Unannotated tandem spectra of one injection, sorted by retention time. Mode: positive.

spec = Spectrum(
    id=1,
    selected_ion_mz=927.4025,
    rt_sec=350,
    peaks={927.4000: 100, 870.3983: 1, 869.3907: 3, 868.3824: 10, 867.3770: 21, 809.3638: 1, 808.3605: 3, 807.3542: 6, 748.3434: 2, 747.3313: 3, 687.3094: 2, 627.2889: 1, 613.3064: 1, 567.2698: 1, 485.2552: 1, 426.2432: 1, 425.2419: 3, 366.2200: 1, 365.2192: 3, 306.1996: 1, 305.1960: 2, 247.1533: 1}
)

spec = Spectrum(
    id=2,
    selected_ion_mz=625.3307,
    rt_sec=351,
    peaks={625.3298: 10, 623.0428: 25, 622.0401: 100, 558.0273: 5, 541.0197: 2, 540.0157: 11, 477.9971: 4, 476.0034: 3, 455.9970: 2, 437.2230: 2, 393.9783: 3}
)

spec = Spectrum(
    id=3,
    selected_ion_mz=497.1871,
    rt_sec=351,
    peaks={497.1872: 100, 495.3101: 8, 495.1725: 29, 494.3255: 6, 494.1976: 8, 375.1487: 25, 277.0726: 41, 262.1205: 10, 261.1154: 63, 233.0811: 6, 165.0960: 5, 129.0565: 19, 105.0360: 7}
)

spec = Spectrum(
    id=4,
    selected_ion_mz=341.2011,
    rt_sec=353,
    peaks={341.1975: 32, 285.1390: 9, 269.1411: 5, 245.0753: 4, 164.0867: 7, 163.0794: 75, 109.1054: 6, 106.0394: 6, 105.0352: 100}
)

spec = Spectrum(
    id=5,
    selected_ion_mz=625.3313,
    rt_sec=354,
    peaks={625.3304: 7, 623.0420: 23, 622.0396: 100, 558.0266: 5, 541.0171: 3, 540.0149: 11, 477.9976: 4, 476.0041: 3, 393.9767: 2}
)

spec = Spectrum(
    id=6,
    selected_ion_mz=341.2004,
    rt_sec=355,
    peaks={341.1981: 28, 339.1892: 6, 269.1404: 5, 164.0876: 6, 163.0795: 100, 135.1178: 6, 121.1037: 6, 105.0359: 75}
)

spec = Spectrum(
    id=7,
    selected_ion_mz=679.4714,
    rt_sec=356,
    peaks={679.4715: 100, 677.4401: 3, 677.3653: 2, 381.1361: 3, 369.1997: 1, 368.2262: 1, 367.2166: 9, 367.1460: 3, 366.2348: 2, 366.1448: 12, 365.2398: 4, 365.2107: 1, 365.1429: 52, 363.1264: 6, 338.1150: 4, 337.2140: 1, 337.1128: 28, 336.2285: 1, 335.2220: 3, 125.0959: 1}
)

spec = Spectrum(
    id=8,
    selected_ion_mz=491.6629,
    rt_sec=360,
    peaks={476.1172: 7, 475.1147: 27, 389.0969: 9, 372.0887: 2, 371.0870: 12, 345.0700: 3, 336.0984: 2, 335.1045: 12, 334.1019: 100, 285.0694: 8, 273.0822: 3, 267.0589: 5, 215.0269: 11, 197.0162: 6, 179.0058: 3, 150.0660: 6, 149.0624: 52, 106.0394: 2, 105.0356: 29}
)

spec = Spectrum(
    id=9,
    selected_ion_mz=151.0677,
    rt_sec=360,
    peaks={149.0622: 19, 106.0404: 16, 105.0374: 100, 96.0543: 4, 95.0513: 31, 78.0440: 2, 77.0407: 21}
)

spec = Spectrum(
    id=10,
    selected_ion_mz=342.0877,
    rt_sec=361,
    peaks={285.0341: 3, 284.0338: 3, 283.0318: 22, 265.0193: 6, 257.0154: 3, 240.0043: 3, 239.0045: 23, 231.0000: 8, 220.9930: 4, 212.9890: 21, 195.0143: 11, 194.9789: 4, 177.0034: 7, 168.9979: 8, 163.0790: 12, 150.9872: 19, 150.0658: 7, 149.0629: 64, 106.0402: 7, 105.0357: 100, 95.0518: 5, 77.0406: 3}
)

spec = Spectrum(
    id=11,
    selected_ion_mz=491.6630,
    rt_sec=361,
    peaks={476.1179: 8, 475.1141: 28, 390.1009: 2, 389.0973: 9, 372.0898: 3, 371.0868: 12, 345.0712: 3, 336.1002: 2, 335.1046: 13, 334.1021: 100, 285.0693: 8, 273.0816: 3, 267.0592: 5, 215.0269: 11, 197.0165: 5, 179.0051: 3, 150.0663: 5, 149.0627: 52, 106.0393: 2, 105.0358: 30}
)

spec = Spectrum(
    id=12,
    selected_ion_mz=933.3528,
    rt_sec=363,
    peaks={669.3392: 3, 638.2468: 3, 637.2436: 10, 622.2361: 2, 621.2350: 10, 620.2377: 36, 619.2340: 100, 469.0552: 8}
)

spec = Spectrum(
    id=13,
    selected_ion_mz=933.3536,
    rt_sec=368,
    peaks={669.3395: 4, 638.2435: 4, 637.2438: 11, 622.2336: 2, 621.2358: 11, 620.2376: 36, 619.2339: 100, 469.0551: 8, 373.2332: 2}
)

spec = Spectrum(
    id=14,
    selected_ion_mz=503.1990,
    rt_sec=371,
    peaks={501.3401: 2, 337.1351: 2, 282.0877: 6, 193.0880: 4, 150.0658: 13, 149.0623: 100, 105.0357: 14, 99.0467: 3}
)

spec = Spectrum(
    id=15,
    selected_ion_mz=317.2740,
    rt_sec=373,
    peaks={150.0663: 11, 149.0627: 100, 106.0394: 3, 105.0355: 34, 95.0874: 3, 81.0721: 2}
)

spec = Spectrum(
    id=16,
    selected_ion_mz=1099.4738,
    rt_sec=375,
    peaks={1099.4723: 100, 1097.4688: 1, 1042.4545: 1, 1041.4561: 3, 1040.4542: 8, 1039.4502: 14, 981.4333: 1, 980.4291: 2, 979.4279: 4, 921.4116: 1, 919.3951: 2, 859.3897: 1, 683.3585: 1, 597.3048: 1, 563.3064: 2, 539.3021: 1, 538.2938: 1, 537.2921: 1, 503.2968: 1, 478.2757: 1, 477.2654: 1, 417.2509: 1}
)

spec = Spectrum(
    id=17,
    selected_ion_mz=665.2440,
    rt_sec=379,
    peaks={373.2317: 2, 371.2148: 2, 353.1349: 3, 352.1296: 21, 351.1257: 100, 338.1139: 13, 337.1096: 64}
)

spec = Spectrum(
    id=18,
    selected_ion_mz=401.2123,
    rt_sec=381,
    peaks={401.2114: 100, 399.3115: 14, 399.2612: 4, 345.1502: 32, 289.0882: 7, 271.0738: 8, 215.0237: 8, 197.0174: 4, 163.0783: 6, 149.0624: 12, 105.0342: 10}
)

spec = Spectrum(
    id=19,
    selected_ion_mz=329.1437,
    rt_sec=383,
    peaks={311.1920: 3, 164.0798: 6, 163.0782: 50, 150.0650: 7, 149.0624: 100, 119.0509: 28, 109.0682: 4, 105.0351: 31, 91.0573: 3}
)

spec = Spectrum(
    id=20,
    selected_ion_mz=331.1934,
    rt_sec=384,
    peaks={331.1917: 3, 164.0793: 2, 163.0773: 21, 150.0665: 12, 149.0621: 100, 119.0508: 18, 106.0397: 2, 105.0354: 27}
)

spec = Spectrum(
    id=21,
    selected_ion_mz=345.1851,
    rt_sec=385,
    peaks={345.1848: 100, 290.1252: 7, 289.1200: 49, 233.0594: 11, 215.0491: 4, 215.0243: 3, 164.0789: 6, 163.0778: 73, 149.0618: 12, 136.9252: 4, 119.0523: 10, 106.0397: 6, 105.0351: 45, 91.0562: 3}
)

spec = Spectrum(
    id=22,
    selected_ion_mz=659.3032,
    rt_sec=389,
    peaks={619.2306: 2, 365.1470: 3, 351.1212: 4, 347.1681: 10, 346.1887: 13, 345.1845: 100, 338.1159: 3, 337.1091: 18, 289.1234: 5}
)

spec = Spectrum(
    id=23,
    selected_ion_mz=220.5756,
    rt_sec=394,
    peaks={216.0353: 4, 215.0255: 100, 212.9847: 4, 198.0197: 5, 197.0143: 65, 179.0044: 35, 168.9983: 13, 160.9949: 14, 151.9910: 4, 150.9875: 26, 132.9759: 5, 105.0348: 59, 95.0486: 14, 77.0390: 8, 56.9667: 4}
)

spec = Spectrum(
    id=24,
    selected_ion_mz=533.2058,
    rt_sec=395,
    peaks={531.3678: 3, 522.1613: 3, 521.1544: 10, 505.1499: 6, 504.1451: 30, 503.1432: 100, 400.1224: 2, 399.1169: 12, 381.1043: 3, 363.1344: 11, 362.1307: 85, 359.0824: 6, 341.0750: 3, 313.1004: 2, 255.0565: 2, 215.0260: 14, 197.0152: 7, 179.0039: 4, 164.0822: 6, 163.0776: 58, 106.0380: 6, 105.0350: 84}
)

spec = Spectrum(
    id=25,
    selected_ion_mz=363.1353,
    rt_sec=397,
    peaks={255.0533: 2, 216.0287: 4, 215.0244: 27, 198.0203: 2, 197.0143: 18, 179.0047: 6, 164.0807: 10, 163.0778: 54, 106.0383: 9, 105.0344: 100, 95.0494: 5}
)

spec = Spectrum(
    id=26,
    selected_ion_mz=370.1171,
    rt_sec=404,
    peaks={357.0459: 3, 311.0612: 3, 293.0361: 2, 253.0178: 10, 212.9863: 3, 209.0285: 4, 164.0809: 3, 163.0772: 46, 150.9854: 3, 106.0384: 8, 105.0348: 100, 95.0507: 4}
)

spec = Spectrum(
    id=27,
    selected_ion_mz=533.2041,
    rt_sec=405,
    peaks={522.1550: 10, 521.1526: 34, 505.1466: 6, 504.1446: 30, 503.1412: 99, 400.1182: 14, 399.1150: 63, 381.1040: 18, 363.1327: 11, 362.1306: 96, 319.0518: 4, 301.1118: 37, 295.0879: 4, 240.0929: 6, 215.0256: 16, 197.0141: 10, 179.0036: 5, 164.0802: 13, 163.0772: 100, 149.0612: 6, 106.0382: 7, 105.0350: 86}
)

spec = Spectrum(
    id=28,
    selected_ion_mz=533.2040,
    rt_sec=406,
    peaks={522.1538: 10, 521.1519: 31, 505.1480: 6, 504.1446: 32, 503.1415: 100, 400.1184: 13, 399.1147: 57, 381.1037: 15, 363.1333: 12, 362.1305: 94, 319.0525: 10, 301.1117: 36, 261.0800: 5, 249.0977: 4, 240.0937: 4, 215.0247: 14, 197.0144: 8, 164.0804: 11, 163.0772: 94, 149.0612: 8, 106.0375: 5, 105.0348: 74}
)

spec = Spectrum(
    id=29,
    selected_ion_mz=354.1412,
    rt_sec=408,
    peaks={239.0812: 5, 163.0778: 36, 106.0363: 13, 105.0344: 100}
)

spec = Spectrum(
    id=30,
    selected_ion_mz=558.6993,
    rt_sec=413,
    peaks={543.4918: 25, 495.2698: 22, 463.3879: 15, 451.2426: 36, 449.3738: 18, 433.4163: 15, 407.2146: 31, 321.2868: 15, 307.2710: 20, 291.2388: 24, 247.2125: 54, 177.1182: 43, 165.0965: 25, 147.0845: 22, 146.0985: 17, 144.0809: 19, 133.0899: 100, 124.0847: 27, 121.0681: 87, 102.0707: 37, 89.0631: 58, 87.0468: 16}
)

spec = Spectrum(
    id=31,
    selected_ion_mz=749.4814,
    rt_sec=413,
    peaks={747.9756: 12, 747.4639: 31, 746.9635: 67, 746.4596: 66, 451.2417: 19, 407.2147: 13, 292.2438: 11, 291.2408: 50, 247.2133: 53, 221.1457: 14, 177.1178: 48, 166.0950: 16, 165.0956: 15, 155.1037: 19, 147.0844: 13, 146.0978: 15, 144.0818: 19, 133.0901: 100, 124.0844: 19, 121.0681: 21, 102.0714: 21, 89.0620: 35}
)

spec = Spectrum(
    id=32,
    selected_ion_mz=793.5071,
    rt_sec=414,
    peaks={792.0045: 20, 791.5060: 46, 790.9923: 72, 790.4849: 73, 495.2698: 13, 451.2440: 21, 407.2155: 19, 291.2405: 49, 247.2126: 55, 221.1447: 16, 188.1089: 17, 177.1178: 53, 166.0958: 22, 165.0955: 21, 155.1038: 15, 147.0860: 14, 146.0991: 20, 144.0819: 22, 133.0901: 100, 124.0842: 23, 121.0683: 19, 89.0629: 38}
)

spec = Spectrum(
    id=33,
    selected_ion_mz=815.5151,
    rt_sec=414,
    peaks={815.5076: 100, 813.5148: 7, 813.0088: 11, 812.4993: 10, 495.2686: 2, 451.2423: 3, 407.2154: 2, 291.2405: 7, 247.2127: 6, 221.1456: 2, 188.1097: 2, 177.1177: 6, 166.0956: 3, 165.0970: 2, 155.1040: 2, 146.0988: 2, 144.0814: 4, 133.0897: 12, 124.0845: 2, 121.0678: 2, 102.0709: 2, 89.0630: 4}
)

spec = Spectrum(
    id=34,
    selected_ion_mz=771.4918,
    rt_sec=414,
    peaks={769.9810: 15, 769.4827: 35, 768.9760: 74, 768.4721: 78, 495.2708: 13, 451.2417: 19, 407.2155: 15, 292.2430: 11, 291.2406: 52, 247.2129: 57, 177.1178: 50, 166.0950: 21, 165.0953: 17, 155.1046: 14, 147.0841: 11, 146.0989: 12, 144.0809: 20, 133.0903: 100, 124.0846: 21, 121.0684: 20, 102.0705: 14, 89.0626: 35}
)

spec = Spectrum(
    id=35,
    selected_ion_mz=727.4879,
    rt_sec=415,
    peaks={725.9655: 14, 725.4647: 34, 724.9595: 62, 724.4591: 75, 451.2505: 12, 407.2228: 13, 291.2456: 41, 248.2213: 12, 247.2181: 61, 221.1504: 14, 177.1213: 52, 166.0993: 13, 165.0993: 20, 155.1073: 18, 147.0878: 15, 146.1010: 18, 144.0843: 20, 133.0927: 100, 124.0871: 25, 121.0711: 26, 102.0731: 23, 89.0646: 44}
)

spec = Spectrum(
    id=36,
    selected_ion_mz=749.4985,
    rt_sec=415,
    peaks={747.9857: 13, 747.4796: 37, 746.9763: 73, 746.4714: 85, 495.2791: 14, 451.2526: 19, 407.2230: 20, 291.2463: 51, 247.2179: 63, 221.1501: 13, 177.1210: 50, 166.0983: 23, 165.0983: 17, 155.1077: 15, 147.0876: 13, 146.1007: 14, 144.0837: 22, 133.0928: 100, 124.0868: 21, 121.0707: 22, 102.0725: 16, 89.0643: 38}
)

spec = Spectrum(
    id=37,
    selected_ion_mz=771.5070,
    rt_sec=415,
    peaks={771.4967: 100, 770.0048: 2, 769.5005: 5, 768.9935: 10, 768.4874: 9, 451.2509: 2, 407.2242: 2, 291.2461: 6, 247.2179: 6, 221.1492: 2, 188.1124: 2, 177.1217: 7, 166.0986: 3, 165.0999: 2, 155.1067: 2, 147.0880: 2, 146.1000: 2, 144.0844: 4, 133.0925: 12, 124.0874: 2, 121.0706: 3, 89.0646: 4}
)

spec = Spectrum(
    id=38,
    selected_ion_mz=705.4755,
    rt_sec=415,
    peaks={703.4506: 4, 702.9477: 7, 702.4438: 9, 366.1571: 20, 365.1538: 100, 291.2464: 5, 247.2181: 6, 177.1216: 5, 163.0843: 3, 144.0839: 2, 133.0929: 10, 124.0872: 3, 121.0708: 3, 89.0646: 4}
)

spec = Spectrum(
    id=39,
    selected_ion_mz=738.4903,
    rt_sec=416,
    peaks={736.4601: 14, 735.9575: 23, 735.4576: 30, 495.2807: 31, 451.2522: 43, 407.2239: 36, 363.1929: 12, 292.2479: 11, 291.2458: 51, 248.2221: 13, 247.2182: 69, 221.1483: 18, 188.1126: 16, 177.1216: 57, 175.1060: 13, 166.0987: 31, 165.0987: 15, 147.0880: 22, 144.0847: 34, 133.0927: 100, 121.0706: 22, 89.0647: 46}
)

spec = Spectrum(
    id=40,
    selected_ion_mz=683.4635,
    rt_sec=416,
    peaks={681.9407: 12, 681.4394: 36, 680.9375: 65, 680.4349: 100, 451.2554: 14, 407.2258: 13, 291.2476: 39, 248.2227: 14, 247.2198: 60, 221.1506: 13, 177.1224: 42, 166.1007: 14, 165.1006: 18, 155.1085: 13, 147.0893: 15, 146.1025: 16, 144.0856: 18, 133.0934: 95, 124.0876: 21, 121.0718: 33, 102.0735: 22, 89.0652: 37}
)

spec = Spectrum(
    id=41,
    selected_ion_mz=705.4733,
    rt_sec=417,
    peaks={703.4528: 23, 702.9521: 52, 702.4492: 61, 495.2828: 10, 451.2538: 13, 407.2246: 11, 366.1595: 20, 365.1558: 100, 291.2480: 32, 247.2202: 41, 177.1223: 30, 166.1003: 12, 165.1002: 12, 155.1077: 10, 147.0887: 10, 146.1026: 9, 144.0855: 12, 133.0934: 59, 124.0877: 12, 121.0718: 20, 102.0736: 12, 89.0649: 23}
)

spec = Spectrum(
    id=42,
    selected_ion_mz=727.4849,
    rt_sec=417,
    peaks={725.9779: 15, 725.4696: 39, 724.9673: 73, 724.4636: 83, 495.2846: 16, 451.2525: 19, 407.2253: 20, 291.2480: 47, 247.2200: 57, 221.1514: 14, 188.1135: 14, 177.1225: 45, 166.1002: 20, 165.1007: 16, 155.1079: 15, 147.0887: 14, 144.0857: 27, 133.0938: 100, 124.0874: 23, 121.0720: 28, 102.0736: 17, 89.0649: 32}
)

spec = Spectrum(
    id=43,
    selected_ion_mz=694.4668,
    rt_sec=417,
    peaks={692.4376: 15, 691.9330: 18, 691.4328: 31, 669.4092: 18, 495.2830: 39, 452.2565: 16, 451.2546: 49, 407.2253: 45, 363.1981: 18, 291.2488: 67, 248.2241: 17, 247.2190: 79, 210.1300: 14, 188.1148: 23, 177.1223: 50, 166.1002: 34, 165.0997: 21, 147.0879: 20, 144.0852: 42, 133.0936: 100, 121.0716: 30, 89.0652: 47}
)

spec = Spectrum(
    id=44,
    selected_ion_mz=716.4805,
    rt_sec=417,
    peaks={714.4495: 15, 713.9473: 22, 713.4442: 35, 691.4274: 16, 495.2809: 29, 451.2551: 43, 407.2271: 36, 363.2004: 15, 292.2507: 12, 291.2485: 53, 248.2215: 15, 247.2187: 66, 221.1509: 14, 188.1134: 13, 177.1225: 56, 166.1009: 31, 165.1009: 15, 147.0885: 16, 144.0856: 32, 133.0933: 100, 121.0721: 24, 89.0647: 35}
)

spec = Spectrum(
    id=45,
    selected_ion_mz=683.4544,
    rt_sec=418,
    peaks={681.9414: 12, 681.4398: 34, 680.9368: 73, 680.4351: 100, 495.2830: 14, 451.2543: 17, 407.2260: 17, 291.2477: 37, 247.2194: 55, 221.1512: 12, 188.1153: 11, 177.1225: 42, 166.1004: 15, 165.1004: 18, 155.1084: 11, 147.0893: 15, 144.0851: 20, 133.0934: 86, 124.0877: 18, 121.0718: 31, 102.0731: 16, 89.0648: 42}
)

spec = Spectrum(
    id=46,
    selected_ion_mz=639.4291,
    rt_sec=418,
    peaks={637.9132: 13, 637.4089: 37, 636.9092: 68, 636.4065: 100, 495.2816: 11, 451.2559: 14, 407.2266: 14, 291.2481: 24, 248.2234: 10, 247.2196: 46, 177.1227: 33, 166.1007: 12, 165.1012: 13, 155.1080: 8, 147.0901: 13, 146.1035: 7, 144.0858: 13, 133.0937: 67, 124.0882: 19, 121.0716: 31, 102.0735: 11, 89.0652: 31}
)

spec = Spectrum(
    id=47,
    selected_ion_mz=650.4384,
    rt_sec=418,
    peaks={647.4067: 21, 625.3831: 14, 539.3135: 15, 495.2834: 35, 452.2574: 14, 451.2526: 52, 407.2262: 41, 363.1982: 18, 337.1226: 34, 291.2483: 52, 248.2233: 17, 247.2200: 69, 221.1515: 16, 177.1226: 45, 166.1004: 24, 165.1004: 15, 147.0883: 17, 144.0857: 34, 133.0932: 100, 121.0715: 35, 89.0656: 49, 85.1067: 14}
)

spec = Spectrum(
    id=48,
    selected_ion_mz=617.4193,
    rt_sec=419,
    peaks={615.8989: 9, 615.3959: 33, 614.8931: 67, 614.3927: 100, 540.0361: 17, 495.2818: 9, 451.2548: 12, 407.2255: 13, 291.2486: 28, 247.2192: 43, 221.1519: 8, 177.1224: 27, 166.0997: 12, 165.1003: 13, 155.1083: 9, 147.0892: 11, 144.0855: 11, 133.0939: 59, 124.0880: 17, 121.0722: 32, 102.0738: 12, 89.0651: 30}
)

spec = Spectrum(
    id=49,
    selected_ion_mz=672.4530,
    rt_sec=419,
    peaks={669.9180: 21, 669.4207: 36, 647.8978: 15, 647.3979: 21, 639.4156: 14, 495.2825: 38, 451.2542: 48, 407.2267: 44, 363.1998: 15, 291.2479: 53, 247.2202: 71, 221.1511: 16, 188.1142: 16, 177.1222: 51, 166.1001: 28, 165.0997: 15, 149.1052: 17, 147.0885: 22, 144.0850: 35, 133.0940: 100, 121.0709: 30, 89.0649: 48}
)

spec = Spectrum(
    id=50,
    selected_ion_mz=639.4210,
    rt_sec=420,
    peaks={639.4140: 100, 637.9113: 1, 637.4101: 4, 636.9061: 8, 636.4043: 11, 495.2826: 1, 451.2508: 2, 407.2269: 2, 291.2484: 3, 247.2182: 5, 177.1212: 4, 166.1005: 1, 165.1005: 2, 155.1080: 1, 149.1033: 1, 147.0883: 1, 144.0856: 2, 133.0935: 8, 124.0876: 2, 121.0712: 3, 102.0730: 1, 89.0646: 4}
)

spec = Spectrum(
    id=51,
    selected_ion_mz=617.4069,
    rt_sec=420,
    peaks={617.4001: 100, 615.3951: 4, 614.8926: 9, 614.3907: 12, 540.0329: 3, 495.2784: 1, 478.0137: 1, 451.2533: 2, 407.2258: 2, 319.2418: 2, 291.2481: 3, 247.2190: 5, 177.1234: 3, 166.1006: 1, 165.1001: 2, 147.0877: 2, 144.0847: 2, 133.0933: 7, 124.0872: 2, 121.0709: 3, 102.0740: 1, 89.0650: 3}
)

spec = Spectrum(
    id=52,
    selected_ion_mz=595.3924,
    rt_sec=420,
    peaks={595.3857: 100, 593.7062: 1, 593.3787: 5, 592.8781: 9, 592.3767: 13, 495.2791: 1, 451.2557: 1, 407.2233: 1, 291.2472: 3, 248.2234: 1, 247.2194: 4, 177.1217: 3, 166.0994: 1, 165.0990: 2, 155.1077: 1, 147.0885: 2, 144.0848: 2, 133.0928: 7, 124.0879: 2, 121.0709: 4, 102.0730: 1, 89.0644: 3}
)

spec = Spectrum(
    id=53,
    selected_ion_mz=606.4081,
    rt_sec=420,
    peaks={603.8784: 13, 603.3793: 18, 539.3153: 15, 495.2807: 37, 452.2543: 13, 451.2536: 59, 407.2263: 42, 365.1538: 17, 363.1956: 27, 291.2458: 45, 248.2231: 15, 247.2194: 80, 221.1531: 13, 177.1214: 51, 166.0985: 34, 165.1010: 19, 149.1038: 18, 147.0884: 22, 144.0854: 27, 133.0933: 100, 121.0713: 42, 89.0646: 49}
)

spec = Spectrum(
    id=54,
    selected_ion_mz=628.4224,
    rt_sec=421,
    peaks={625.3932: 53, 603.3667: 21, 539.3102: 20, 495.2809: 39, 451.2544: 57, 407.2240: 60, 371.2293: 20, 337.1223: 21, 292.2510: 18, 291.2467: 60, 248.2231: 19, 247.2180: 80, 221.1519: 21, 177.1221: 62, 166.0981: 36, 165.1000: 22, 149.1044: 19, 147.0886: 29, 144.0855: 38, 133.0936: 100, 121.0714: 41, 89.0646: 42}
)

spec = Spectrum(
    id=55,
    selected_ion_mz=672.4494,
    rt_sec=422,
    peaks={670.4175: 17, 669.9156: 22, 669.4218: 37, 647.8907: 13, 647.3968: 21, 495.2795: 27, 451.2527: 38, 407.2234: 43, 363.1940: 17, 291.2466: 47, 248.2199: 13, 247.2180: 58, 221.1523: 12, 188.1136: 13, 177.1217: 45, 166.0995: 28, 165.0994: 17, 147.0889: 17, 144.0846: 26, 133.0929: 100, 121.0713: 23, 89.0644: 47}
)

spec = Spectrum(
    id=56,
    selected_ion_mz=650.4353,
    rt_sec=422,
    peaks={647.9050: 16, 647.4040: 19, 625.3815: 12, 539.3055: 9, 495.2810: 17, 451.2544: 26, 407.2231: 27, 363.1983: 9, 338.1256: 16, 337.1209: 100, 291.2466: 33, 247.2188: 43, 221.1472: 10, 177.1215: 23, 166.0989: 16, 165.1013: 9, 149.1042: 12, 147.0887: 13, 144.0850: 23, 133.0931: 48, 121.0715: 16, 89.0642: 24}
)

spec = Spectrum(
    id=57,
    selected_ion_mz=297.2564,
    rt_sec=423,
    peaks={251.2491: 16, 233.2372: 3, 184.1510: 12, 183.1470: 100, 170.1690: 6, 169.1671: 38, 169.1315: 22, 155.1509: 5, 151.1567: 6, 141.1349: 4, 137.1389: 4, 135.1237: 8, 127.0825: 4, 121.1074: 6, 113.0632: 3, 109.1069: 19, 107.0911: 4, 95.0904: 31, 93.0733: 6, 83.0896: 7, 81.0742: 16, 67.0583: 3}
)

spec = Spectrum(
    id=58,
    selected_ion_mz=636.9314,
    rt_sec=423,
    peaks={634.4480: 12, 633.4507: 16, 539.3080: 11, 495.2784: 18, 451.2523: 23, 407.2238: 29, 338.1235: 27, 337.1202: 71, 291.2443: 44, 247.2175: 69, 221.1491: 10, 177.1211: 47, 166.0991: 25, 165.0991: 16, 149.1018: 14, 147.0872: 24, 144.0841: 34, 133.0919: 100, 124.0863: 13, 121.0714: 42, 102.0725: 13, 89.0644: 50}
)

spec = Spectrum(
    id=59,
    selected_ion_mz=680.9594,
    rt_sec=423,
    peaks={678.4830: 7, 677.4723: 14, 495.2774: 8, 451.2509: 13, 407.2214: 11, 366.1554: 20, 365.1532: 100, 338.1210: 10, 337.1205: 45, 291.2461: 26, 247.2175: 26, 221.1524: 10, 188.1114: 8, 177.1207: 23, 166.0985: 15, 155.1075: 8, 149.1047: 7, 147.0877: 7, 144.0849: 17, 133.0920: 44, 121.0694: 13, 89.0646: 25}
)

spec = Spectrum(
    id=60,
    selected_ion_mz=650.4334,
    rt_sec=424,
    peaks={647.9048: 8, 647.4111: 15, 625.3845: 6, 617.4041: 5, 495.2770: 7, 451.2522: 11, 407.2229: 7, 371.2284: 13, 371.1953: 5, 370.1953: 5, 369.1906: 23, 353.2163: 13, 338.1248: 16, 337.1208: 100, 291.2474: 11, 247.2174: 15, 177.1199: 11, 166.1006: 5, 144.0854: 5, 133.0927: 24, 121.0701: 5, 89.0649: 8}
)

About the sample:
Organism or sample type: Homo sapiens
Instrument: maXis
Preparation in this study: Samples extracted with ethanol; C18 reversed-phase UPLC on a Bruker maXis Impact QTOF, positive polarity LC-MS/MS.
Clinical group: healthy late preterm infant
Method: C18 RP-UPLC maXis Impact positive mode
Material: skin swab
Tags: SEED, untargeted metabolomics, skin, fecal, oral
